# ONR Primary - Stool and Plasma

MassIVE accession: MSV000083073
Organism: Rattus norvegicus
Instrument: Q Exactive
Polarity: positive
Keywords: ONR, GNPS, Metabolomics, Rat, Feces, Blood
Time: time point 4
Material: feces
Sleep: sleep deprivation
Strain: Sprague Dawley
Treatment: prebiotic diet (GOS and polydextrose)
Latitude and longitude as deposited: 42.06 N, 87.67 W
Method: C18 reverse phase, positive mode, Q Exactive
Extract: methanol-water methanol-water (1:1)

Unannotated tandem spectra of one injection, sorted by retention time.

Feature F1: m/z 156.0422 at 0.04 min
54.9345 <2>; 55.9351 <2>; 61.0862 <2>; 72.9379 <29>; 74.0971 <22>; 90.9483 <15>; 102.1185 <3>; 108.9590 <4>; 113.9640 <45>; 114.9658 <3>; 115.9642 <5>; 127.0077 <3>; 130.0630 <12>; 131.9746 <27>; 156.0422 <100>

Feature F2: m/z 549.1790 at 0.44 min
79.9019 <6>; 86.0970 <21>; 129.1025 <8>; 132.1018 <8>; 193.9543 <6>; 222.2719 <6>; 433.4496 <7>; 549.1786 <100>

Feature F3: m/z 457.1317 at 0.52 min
70.0660 <10>; 72.0816 <6>; 84.0816 <7>; 86.0972 <6>; 129.1022 <9>; 175.1187 <5>; 183.9919 <4>; 188.2372 <4>; 244.1640 <6>; 324.7867 <5>; 457.1311 <100>

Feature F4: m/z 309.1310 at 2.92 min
70.0660 <9>; 78.9358 <5>; 83.0863 <9>; 86.0971 <14>; 120.0811 <6>; 126.0918 <16>; 136.0761 <8>; 165.0539 <6>; 195.0624 <7>; 309.1314 <100>

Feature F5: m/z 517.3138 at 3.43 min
52.0281 <3>; 70.0659 <5>; 71.0958 <3>; 72.0818 <5>; 86.0970 <13>; 109.0570 <4>; 120.0813 <6>; 459.2415 <5>; 517.3187 <100>

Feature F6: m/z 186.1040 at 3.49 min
55.9354 <2>; 72.0815 <6>; 77.0094 <3>; 86.0969 <4>; 91.0551 <4>; 95.0159 <3>; 143.0856 <3>; 145.1016 <5>; 163.1154 <6>; 167.1292 <3>; 186.1041 <100>

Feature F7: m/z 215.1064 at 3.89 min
56.9656 <5>; 67.0549 <4>; 70.0662 <4>; 84.9602 <5>; 117.0704 <5>; 157.0262 <10>; 159.0807 <6>; 159.1170 <9>; 169.1016 <6>; 174.0673 <4>; 176.9380 <7>; 187.0766 <5>; 187.1116 <13>; 200.0834 <13>; 202.1123 <4>; 204.9344 <6>; 215.1069 <100>

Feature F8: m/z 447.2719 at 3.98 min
69.0706 <7>; 81.0706 <9>; 95.0860 <9>; 99.0811 <6>; 105.0703 <5>; 107.0855 <6>; 109.1016 <8>; 119.0862 <8>; 121.1012 <8>; 133.1012 <7>; 147.1177 <6>; 159.1176 <6>; 161.1331 <7>; 173.0974 <6>; 214.9351 <6>; 322.0868 <14>; 429.3025 <11>; 447.2693 <100>

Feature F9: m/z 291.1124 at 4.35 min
289.0973 <100>; 291.1129 <76>

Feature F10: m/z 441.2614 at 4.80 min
81.0704 <10>; 95.0860 <15>; 105.0702 <8>; 107.0864 <8>; 109.1013 <8>; 119.0863 <8>; 121.1016 <16>; 149.0966 <16>; 159.1174 <13>; 159.1357 <6>; 197.0918 <6>; 270.8777 <7>; 441.2594 <100>

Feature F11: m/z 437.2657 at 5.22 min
81.0706 <7>; 121.1021 <6>; 149.0962 <7>; 159.1175 <6>; 223.7984 <5>; 364.1228 <6>; 437.2630 <100>

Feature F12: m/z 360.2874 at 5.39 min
81.0706 <29>; 82.0741 <23>; 95.0861 <36>; 96.0896 <21>; 107.0861 <28>; 108.0894 <26>; 109.1017 <30>; 121.1016 <28>; 122.1048 <22>; 135.1171 <31>; 136.1205 <39>; 148.1204 <29>; 150.1362 <33>; 161.1324 <23>; 162.1363 <27>; 249.1760 <25>; 341.2762 <23>; 360.2882 <100>

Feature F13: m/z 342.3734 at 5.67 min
95.0856 <7>; 154.8664 <7>; 182.9707 <8>; 246.0668 <7>; 342.3733 <100>

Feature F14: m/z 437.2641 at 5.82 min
54.9236 <5>; 70.0660 <6>; 95.0860 <7>; 109.1020 <6>; 116.0711 <6>; 322.2839 <6>; 437.2601 <100>

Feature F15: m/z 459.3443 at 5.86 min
81.0708 <7>; 87.9742 <6>; 91.9052 <7>; 95.0859 <7>; 107.0865 <11>; 109.1014 <7>; 110.1057 <7>; 119.0861 <6>; 121.1015 <9>; 149.0965 <12>; 185.1877 <7>; 199.1479 <8>; 308.1476 <7>; 423.3277 <9>; 441.3368 <20>; 459.3486 <100>

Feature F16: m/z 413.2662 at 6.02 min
52.9927 <4>; 69.0707 <9>; 79.8717 <5>; 81.0703 <9>; 95.0863 <8>; 107.0860 <6>; 109.1015 <12>; 119.0861 <7>; 130.8641 <7>; 133.1012 <7>; 157.9352 <6>; 161.1329 <6>; 247.9153 <5>; 395.2941 <8>; 413.2642 <100>

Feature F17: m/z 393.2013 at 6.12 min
84.9510 <4>; 229.1174 <54>; 315.0803 <5>; 393.2018 <100>

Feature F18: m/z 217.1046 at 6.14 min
67.0653 <5>; 77.9641 <5>; 80.9486 <7>; 107.0860 <7>; 149.0419 <6>; 149.0546 <6>; 157.0264 <13>; 161.9975 <6>; 208.9244 <6>; 217.1047 <100>

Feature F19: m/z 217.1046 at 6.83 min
80.9485 <10>; 98.8710 <5>; 109.0656 <7>; 121.1011 <8>; 157.0264 <9>; 199.1476 <7>; 217.1046 <100>

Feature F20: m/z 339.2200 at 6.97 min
56.9657 <5>; 100.9559 <2>; 321.2104 <37>; 322.2151 <5>; 339.2208 <100>

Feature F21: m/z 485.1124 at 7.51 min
91.9046 <5>; 103.1131 <5>; 282.7709 <6>; 396.0119 <5>; 485.1123 <100>

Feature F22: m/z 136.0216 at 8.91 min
60.0233 <3>; 61.0153 <3>; 95.0608 <6>; 109.0764 <11>; 111.9681 <3>; 136.0217 <100>

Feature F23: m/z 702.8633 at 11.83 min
90.9773 <42>; 150.1749 <6>; 158.9642 <47>; 226.9516 <100>; 362.9258 <17>

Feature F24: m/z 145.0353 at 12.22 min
84.9604 <13>; 97.0082 <9>; 102.9708 <4>; 121.9665 <12>; 122.0196 <100>; 145.0353 <4>
